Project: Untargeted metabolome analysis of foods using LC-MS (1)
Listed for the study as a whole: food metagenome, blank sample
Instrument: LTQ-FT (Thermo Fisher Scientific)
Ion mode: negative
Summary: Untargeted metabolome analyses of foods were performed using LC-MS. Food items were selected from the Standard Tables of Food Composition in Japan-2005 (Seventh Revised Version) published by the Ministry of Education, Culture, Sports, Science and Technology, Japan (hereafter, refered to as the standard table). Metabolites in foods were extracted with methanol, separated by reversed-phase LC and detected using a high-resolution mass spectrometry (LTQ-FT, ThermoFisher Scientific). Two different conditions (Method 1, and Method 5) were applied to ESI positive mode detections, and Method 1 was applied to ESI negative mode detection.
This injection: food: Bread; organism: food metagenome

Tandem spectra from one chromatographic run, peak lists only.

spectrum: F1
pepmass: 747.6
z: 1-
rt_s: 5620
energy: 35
Peak m/z	int
687.6	1.00

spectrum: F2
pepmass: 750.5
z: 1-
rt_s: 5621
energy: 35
Peak m/z	int
255.4	0.03
690.4	0.28
691.5	1.00
701.6	0.04

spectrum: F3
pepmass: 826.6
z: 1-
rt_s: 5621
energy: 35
Peak m/z	int
739.7	0.03
766.5	1.00
767.5	0.74

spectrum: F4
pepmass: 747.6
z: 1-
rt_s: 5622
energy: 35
Peak m/z	int
661.4	0.04
687.7	0.10
688.7	1.00

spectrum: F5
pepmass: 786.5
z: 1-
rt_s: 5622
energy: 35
Peak m/z	int
279.2	0.03
283.4	0.05
284.3	0.03
415.3	0.02
416.3	0.03
418.3	0.03
419.3	0.11
420.3	0.10
437.4	0.02
438.4	0.03
458.3	0.04
699.7	0.19
700.5	1.00
701.6	0.60
728.6	0.03

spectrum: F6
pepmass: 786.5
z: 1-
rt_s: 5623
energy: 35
Peak m/z	int
279.3	0.03
283.4	0.07
415.4	0.04
417.3	0.04
419.3	0.14
437.4	0.04
456.3	0.02
699.4	1.00

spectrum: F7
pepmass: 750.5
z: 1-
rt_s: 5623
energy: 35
Peak m/z	int
689.8	0.35
690.5	1.00

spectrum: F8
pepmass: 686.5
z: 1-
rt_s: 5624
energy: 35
Peak m/z	int
253.2	1.00
450.3	0.11

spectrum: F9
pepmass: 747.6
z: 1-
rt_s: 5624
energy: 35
Peak m/z	int
687.6	1.00

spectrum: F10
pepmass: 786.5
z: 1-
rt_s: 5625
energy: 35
Peak m/z	int
280.4	0.02
282.3	0.02
283.3	0.07
284.4	0.04
415.3	0.03
416.4	0.03
417.3	0.03
418.3	0.03
419.3	0.11
420.3	0.11
421.4	0.02
437.4	0.03
438.3	0.02
458.3	0.03
699.7	0.21
700.5	1.00
701.5	0.49
728.5	0.03

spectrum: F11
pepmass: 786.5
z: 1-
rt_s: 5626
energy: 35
Peak m/z	int
279.3	0.03
281.4	0.02
283.4	0.07
415.3	0.04
417.4	0.05
419.4	0.16
437.4	0.04
456.3	0.02
699.4	1.00

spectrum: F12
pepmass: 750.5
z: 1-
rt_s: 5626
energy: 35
Peak m/z	int
227.2	0.02
689.1	0.05
689.9	0.37
690.5	1.00

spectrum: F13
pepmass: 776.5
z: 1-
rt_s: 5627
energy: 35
Peak m/z	int
687.4	0.02
716.6	0.23
717.5	1.00

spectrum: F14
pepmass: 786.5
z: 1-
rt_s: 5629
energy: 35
Peak m/z	int
279.3	0.03
283.4	0.07
415.4	0.04
417.3	0.05
419.3	0.16
437.4	0.03
456.3	0.02
699.4	1.00

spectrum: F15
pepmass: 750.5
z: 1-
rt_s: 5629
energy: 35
Peak m/z	int
689.9	0.53
690.6	1.00

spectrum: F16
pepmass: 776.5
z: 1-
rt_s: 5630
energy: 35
Peak m/z	int
716.6	0.24
717.6	1.00
759.6	0.03

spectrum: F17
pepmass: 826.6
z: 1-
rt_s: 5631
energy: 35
Peak m/z	int
766.5	1.00

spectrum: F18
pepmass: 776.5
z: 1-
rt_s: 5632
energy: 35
Peak m/z	int
716.7	0.50
717.5	1.00

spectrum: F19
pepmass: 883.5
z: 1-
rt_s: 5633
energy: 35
Peak m/z	int
257.3	0.16
281.4	0.62
283.4	0.74
297.0	0.23
301.3	0.19
303.3	0.29
314.9	0.03
417.3	0.55
419.3	0.32
437.3	0.10
510.0	0.04
533.2	0.03
553.1	0.06
558.6	0.05
579.5	1.00
581.4	0.92
597.3	0.49
599.5	0.61
601.3	0.31
659.5	0.03
711.7	0.06
744.8	0.04
798.4	0.07
815.3	0.05
837.6	0.04
840.0	0.04
847.8	0.09
865.2	0.09

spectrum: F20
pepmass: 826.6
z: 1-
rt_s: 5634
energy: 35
Peak m/z	int
766.4	1.00

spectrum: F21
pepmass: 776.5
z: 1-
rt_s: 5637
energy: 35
Peak m/z	int
688.3	0.04
715.9	0.09
716.6	1.00

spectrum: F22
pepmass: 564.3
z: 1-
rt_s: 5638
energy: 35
Peak m/z	int
504.3	1.00

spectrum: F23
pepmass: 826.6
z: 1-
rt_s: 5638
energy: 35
Peak m/z	int
766.4	1.00

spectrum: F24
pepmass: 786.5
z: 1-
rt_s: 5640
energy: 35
Peak m/z	int
279.2	0.02
283.3	0.06
415.3	0.04
417.3	0.04
419.3	0.16
420.4	0.04
437.3	0.04
699.5	1.00
700.4	0.39

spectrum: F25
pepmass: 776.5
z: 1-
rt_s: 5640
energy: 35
Peak m/z	int
688.4	0.03
716.5	1.00

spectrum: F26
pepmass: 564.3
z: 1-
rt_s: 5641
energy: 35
Peak m/z	int
504.3	1.00

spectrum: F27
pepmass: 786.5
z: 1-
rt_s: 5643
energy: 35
Peak m/z	int
279.2	0.02
283.3	0.06
415.2	0.04
417.3	0.03
419.3	0.13
420.4	0.03
437.3	0.03
699.4	1.00
700.4	0.39

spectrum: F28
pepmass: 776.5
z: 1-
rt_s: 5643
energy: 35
Peak m/z	int
688.5	0.04
716.0	0.19
716.6	1.00

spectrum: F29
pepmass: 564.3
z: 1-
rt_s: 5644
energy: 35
Peak m/z	int
504.3	1.00

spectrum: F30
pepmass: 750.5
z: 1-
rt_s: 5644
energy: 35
Peak m/z	int
255.2	0.03
690.7	0.24
691.5	1.00
701.7	0.03
